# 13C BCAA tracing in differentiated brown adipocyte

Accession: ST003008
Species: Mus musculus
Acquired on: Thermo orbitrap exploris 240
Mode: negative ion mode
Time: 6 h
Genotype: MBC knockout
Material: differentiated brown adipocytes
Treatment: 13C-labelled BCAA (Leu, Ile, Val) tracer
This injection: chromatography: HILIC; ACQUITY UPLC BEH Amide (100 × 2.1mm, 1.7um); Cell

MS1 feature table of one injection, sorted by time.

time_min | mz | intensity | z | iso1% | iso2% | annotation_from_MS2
3.68 | 122.073 | 1.9e7 | - | - | - |
3.69 | 98.025 | 5.3e6 | 1 | 13 | 20 |
3.69 | 117.056 | 4.2e6 | 1 | 5 | - | C5H9O3-
3.72 | 98.025 | 4.5e6 | - | - | - |
3.73 | 151.061 | 3.4e6 | - | - | - |
3.75 | 192.067 | 8.3e6 | 1 | 11 | - | C10H11NO3 [M-H]-
3.77 | 181.051 | 1.1e6 | 1 | 9 | - |
3.79 | 98.025 | 3.8e6 | - | - | - |
3.82 | 146.966 | 2.4e6 | - | - | - |
3.87 | 436.283 | 4.0e6 | 1 | 23 | 3 | C21H43NO6P-
3.88 | 582.378 | 1.2e6 | 1 | 33 | - |
3.91 | 115.004 | 1.8e6 | - | - | - |
3.94 | 554.347 | 4.5e6 | 1 | 28 | 7 | C26H53NO9P-
3.97 | 552.331 | 1.3e6 | 1 | 27 | - |
3.98 | 115.004 | 3.0e6 | - | - | - |
4.00 | 146.966 | 2.2e6 | - | - | - |
4.01 | 134.047 | 1.6e6 | - | - | - | Adenine, C5H5N5 [M-H]-
4.02 | 452.278 | 1.5e6 | 1 | 22 | 5 |
4.04 | 112.986 | 1.3e6 | - | - | - |
4.04 | 89.024 | 1.1e6 | - | - | - | C3H5O3-
4.05 | 450.263 | 1.4e6 | 1 | 22 | 4 | LPE 16:1, C21H42NO7P [M-H]-
4.05 | 141.017 | 1.3e6 | - | - | - |
4.09 | 209.949 | 1.5e6 | - | - | - |
4.11 | 134.047 | 1.9e6 | - | - | - | C5H5N5 [M-H]-
4.22 | 146.966 | 2.0e6 | - | - | - |
4.24 | 151.061 | 2.7e6 | - | - | - |
4.24 | 141.017 | 1.4e6 | - | - | - |
4.29 | 151.061 | 2.6e6 | - | - | - |
4.32 | 89.024 | 1.1e6 | - | - | - | C3H5O3-
4.35 | 141.017 | 1.4e6 | - | - | - | C4H6NaO4-
4.35 | 89.024 | 1.1e6 | - | - | - | C3H5O3-
4.38 | 115.004 | 1.7e6 | - | - | - | C4H3O4-
4.39 | 151.061 | 2.7e6 | - | - | - |
4.40 | 89.024 | 3.8e8 | 1 | 5 | 1 | C3H5O3-
4.40 | 132.013 | 1.6e6 | 1 | 5 | - |
4.42 | 89.024 | 5.4e8 | 1 | 3 | 1 | C3H5O3-
4.42 | 202.079 | 3.5e8 | 1 | 15 | - |
4.42 | 187.042 | 7.5e7 | 1 | 9 | 2 |
4.42 | 186.046 | 1.8e7 | 1 | 8 | 35 |
4.42 | 201.038 | 2.5e6 | 1 | 7 | 4 |
4.42 | 203.074 | 1.3e6 | - | - | - |
4.42 | 87.009 | 1.2e6 | - | - | - | C3H3O3-
4.46 | 89.024 | 2.5e8 | - | - | - | C3H5O3-
4.46 | 221.012 | 1.7e6 | 1 | 11 | - | C7H9O6S-
4.46 | 112.986 | 1.3e6 | - | - | - |
4.48 | 115.004 | 1.6e6 | - | - | - | C4H3O4-
4.49 | 146.966 | 2.2e6 | - | - | - |
4.52 | 89.024 | 6.6e7 | - | - | - | C3H5O3-
4.55 | 89.024 | 5.2e7 | - | - | - | C3H5O3-
4.55 | 132.013 | 2.8e6 | 1 | 4 | 5 |
4.62 | 141.017 | 1.5e6 | - | - | - | C4H6NaO4-
4.63 | 103.040 | 1.2e6 | 1 | 4 | - | C4H7O3-
4.69 | 115.004 | 1.3e6 | - | - | - | C4H3O4-
4.76 | 217.003 | 1.0e6 | - | - | - |
4.81 | 185.013 | 1.1e6 | - | - | - | C4H9O6S-
4.84 | 134.047 | 1.1e6 | - | - | - | Adenine, C5H5N5 [M-H]-
4.95 | 164.072 | 3.3e7 | 1 | 10 | - | C9H10NO2-
4.95 | 203.082 | 7.6e6 | 1 | 7 | - |
4.97 | 172.122 | 7.3e6 | 1 | 9 | - |
4.99 | 89.024 | 5.4e6 | - | - | - | C3H5O3-
4.99 | 112.986 | 1.4e6 | - | - | - |
5.04 | 187.042 | 2.1e6 | 1 | 8 | - |
5.05 | 146.966 | 2.0e6 | - | - | - |
5.05 | 215.033 | 1.6e6 | 1 | 7 | 34 |
5.06 | 136.108 | 4.0e7 | 1 | 0 | - |
5.06 | 130.087 | 3.7e6 | 1 | 6 | 10 | C6H12NO2-
5.06 | 135.104 | 1.9e6 | - | - | - |
5.06 | 134.047 | 1.6e6 | 1 | 6 | - | C5H5N5 [M-H]-
5.06 | 216.088 | 1.2e6 | 1 | 7 | - | C9H14NO5-
5.10 | 330.116 | 1.0e6 | 1 | 10 | - |
5.13 | 151.061 | 2.9e6 | - | - | - |
5.13 | 112.986 | 1.5e6 | - | - | - |
5.15 | 437.214 | 2.2e7 | 1 | 18 | 3 | C18H33N2O10-
5.15 | 254.080 | 3.9e6 | 1 | 9 | - | C9H17NO5 [M+Cl]-
5.15 | 303.081 | 1.1e6 | 1 | 9 | 6 | C9H16N2NaO8-
5.19 | 112.986 | 1.5e6 | - | - | - |
5.21 | 256.077 | 1.4e6 | - | - | - |
5.23 | 202.079 | 1.3e8 | 1 | 15 | - |
5.23 | 218.103 | 9.6e7 | 1 | 10 | 1 |
5.23 | 281.099 | 2.6e7 | 1 | 10 | 2 | C9H17N2O8-
5.23 | 437.214 | 2.2e7 | 1 | 19 | 2 | C18H33N2O10-
5.23 | 322.077 | 1.1e6 | 1 | 7 | 4 |
5.24 | 136.108 | 4.6e7 | 1 | 0 | - |
5.24 | 130.087 | 2.6e6 | 1 | 5 | - | C6H12NO2-
5.24 | 135.104 | 2.5e6 | 1 | 10 | 7 |
5.26 | 89.024 | 6.5e6 | - | - | - | C3H5O3-
5.26 | 134.047 | 1.3e6 | - | - | - | C5H5N5 [M-H]-
5.30 | 89.024 | 8.4e6 | - | - | - | C3H5O3-
5.33 | 272.071 | 2.2e6 | 1 | 14 | 7 | C10H14N3O4S-
5.37 | 146.966 | 1.8e6 | - | - | - |
5.38 | 148.044 | 3.5e6 | 1 | 6 | 5 | C5H11NO2S [M-H]-
5.38 | 112.986 | 1.5e6 | - | - | - |
5.41 | 89.024 | 8.6e6 | - | - | - | C3H5O3-
5.41 | 289.102 | 4.0e6 | 1 | 16 | 4 |
5.41 | 333.092 | 1.8e6 | 1 | 17 | 4 |
5.44 | 141.017 | 1.9e6 | - | - | - |
5.45 | 201.026 | 1.4e6 | 1 | 6 | 15 |
5.51 | 307.112 | 3.4e6 | 1 | 17 | 4 |
5.54 | 141.017 | 2.1e6 | - | - | - |
5.55 | 112.986 | 1.6e6 | - | - | - |
5.58 | 179.056 | 8.5e6 | - | - | - |
5.58 | 161.045 | 1.4e6 | - | - | - |
5.59 | 624.066 | 1.3e6 | 1 | 14 | 23 |
5.61 | 124.007 | 6.9e7 | 1 | 2 | 4 | C2H7NO3S [M-H]-
5.61 | 304.071 | 1.9e7 | 1 | 9 | 5 |
5.61 | 249.022 | 9.7e6 | 1 | 4 | 9 | C4H13N2O6S2-
5.61 | 499.051 | 2.7e6 | 1 | 9 | 18 |
5.61 | 119.976 | 1.2e6 | - | - | - | C2H2NO3S-
5.62 | 121.088 | 3.5e6 | - | - | - |
5.62 | 180.066 | 2.0e6 | - | - | - |
5.62 | 180.059 | 1.2e6 | - | - | - |
5.64 | 271.004 | 3.0e6 | 1 | 4 | 8 |
5.65 | 202.079 | 3.7e7 | 1 | 14 | - |
5.65 | 242.052 | 1.4e7 | 1 | 7 | 2 |
5.65 | 180.067 | 1.4e7 | 1 | 8 | - |
5.65 | 135.030 | 2.3e6 | - | - | - |
5.65 | 151.061 | 2.3e6 | - | - | - | C5H11O5-
5.65 | 116.072 | 2.2e6 | 1 | 6 | - | C5H10NO2-
5.65 | 383.122 | 1.1e6 | - | - | - | C18H20N2NaO6-
5.67 | 360.130 | 2.4e7 | 1 | 16 | 2 | C15H22NO9-
5.67 | 89.024 | 1.1e7 | - | - | - | C3H5O3-
5.67 | 301.152 | 9.3e6 | 1 | 5 | 1 |
5.67 | 146.046 | 2.3e6 | 1 | 15 | 13 |
5.67 | 262.070 | 1.7e6 | - | - | - |
5.67 | 120.085 | 1.5e6 | 1 | 17 | 10 |
5.67 | 326.110 | 1.1e6 | 1 | 17 | 34 |
5.68 | 121.089 | 4.1e7 | - | - | - |
5.68 | 308.099 | 4.2e6 | 1 | 16 | 10 |
5.68 | 120.029 | 3.5e6 | 1 | 9 | - |
5.68 | 128.035 | 1.9e6 | 1 | 10 | 10 | C5H6NO3-
5.71 | 179.056 | 2.6e7 | - | - | - |
5.71 | 239.077 | 6.5e6 | - | - | - | C8H15O8-
5.71 | 113.024 | 4.0e6 | - | - | - | C5H5O3-
5.71 | 119.035 | 3.9e6 | - | - | - |
5.71 | 141.017 | 2.8e6 | - | - | - |
5.71 | 143.035 | 2.6e6 | - | - | - |
5.71 | 224.068 | 2.0e6 | 1 | 12 | 7 | C9H10N3O4-
5.72 | 289.061 | 2.0e6 | 1 | 10 | 8 | C9H13N4O5S-
5.72 | 149.046 | 1.1e6 | - | - | - |
5.72 | 87.009 | 1.1e6 | 1 | 7 | - | C3H3O3-
5.74 | 89.024 | 1.6e7 | 1 | 3 | 1 |
5.74 | 171.066 | 1.7e6 | 1 | 10 | - | C8H11O4-
5.75 | 215.033 | 3.8e7 | 1 | 7 | 35 |
5.75 | 367.105 | 1.6e7 | 1 | 14 | 3 |
5.75 | 161.046 | 6.4e6 | 1 | 8 | 1 |
5.75 | 71.014 | 5.8e6 | 1 | 4 | - |
5.75 | 113.024 | 5.7e6 | 1 | 6 | - | C5H5O3-
5.75 | 366.109 | 4.3e6 | 1 | 14 | 54 |
5.75 | 143.035 | 4.0e6 | 1 | 7 | - |
5.75 | 359.119 | 3.9e6 | 1 | 12 | 3 |
5.75 | 180.060 | 2.7e6 | 1 | 2 | - |
5.75 | 217.003 | 2.6e6 | 1 | 7 | 2 |
5.75 | 547.169 | 2.4e6 | 1 | 22 | 7 |
5.75 | 131.035 | 1.6e6 | 1 | 5 | - |
5.75 | 253.057 | 1.2e6 | 1 | 8 | - | C8H13O9-
5.75 | 301.057 | 1.1e6 | 1 | 13 | - |
5.77 | 89.024 | 1.8e7 | 1 | 3 | 1 | C3H5O3-
5.77 | 101.024 | 6.2e6 | 1 | 4 | - |
5.77 | 141.017 | 3.1e6 | - | - | - |
5.77 | 287.052 | 2.1e6 | 1 | 11 | 2 |
5.77 | 181.029 | 2.0e6 | 1 | 8 | - |
5.81 | 135.030 | 2.1e6 | 1 | 4 | - |
5.82 | 121.089 | 3.3e6 | - | - | - |
5.82 | 112.986 | 1.3e6 | - | - | - |
5.91 | 89.024 | 3.4e6 | - | - | - | C3H5O3-
5.94 | 134.047 | 3.0e6 | 1 | 5 | - | C5H5N5 [M-H]-
5.94 | 151.061 | 2.3e6 | - | - | - |
5.96 | 156.991 | 1.7e8 | 1 | 0 | 8 |
5.96 | 202.079 | 4.2e7 | 1 | 14 | - |
5.96 | 352.944 | 2.5e7 | 1 | 9 | 22 |
5.96 | 450.922 | 1.3e7 | 1 | 10 | 27 |
5.96 | 254.968 | 1.0e7 | 1 | 7 | 14 |
5.96 | 157.994 | 7.1e6 | 1 | 1 | 7 |
5.96 | 548.899 | 5.0e6 | 1 | 15 | 31 |
5.96 | 142.975 | 2.7e6 | 1 | 4 | 7 |
5.96 | 408.911 | 2.3e6 | 1 | 9 | 27 |
5.96 | 310.935 | 2.2e6 | 1 | 7 | 21 |
5.96 | 646.876 | 1.5e6 | 1 | 17 | 48 |
5.96 | 506.888 | 1.0e6 | 1 | 10 | 35 |
6.02 | 89.024 | 2.6e6 | - | - | - | C3H5O3-
6.03 | 141.017 | 1.6e6 | - | - | - |
6.09 | 141.017 | 3.4e6 | - | - | - |
6.15 | 89.024 | 2.5e6 | - | - | - | C3H5O3-
6.20 | 89.024 | 2.5e6 | - | - | - | C3H5O3-
6.23 | 141.017 | 7.2e6 | - | - | - |
6.23 | 165.040 | 1.4e6 | 1 | 5 | - | C5H9O6-
6.32 | 108.012 | 1.7e6 | - | - | - |
6.37 | 88.040 | 9.2e6 | 1 | 4 | - |
6.37 | 245.043 | 4.2e6 | 1 | 7 | 1 | C6H14O8P-
6.37 | 146.966 | 1.3e6 | - | - | - |
6.37 | 158.009 | 1.0e6 | - | - | - | C5H4NO5-
6.40 | 88.040 | 8.3e6 | 1 | 5 | - |
6.40 | 89.024 | 2.5e6 | - | - | - | C3H5O3-
6.40 | 151.061 | 2.3e6 | - | - | - |
6.41 | 202.079 | 4.4e7 | - | - | - |
6.41 | 181.009 | 2.4e6 | - | - | - |
6.41 | 224.023 | 2.0e6 | - | - | - |
6.41 | 195.051 | 1.7e6 | - | - | - |
6.41 | 155.002 | 1.4e6 | - | - | - |
6.41 | 130.062 | 1.3e6 | - | - | - | C4H8N3O2-
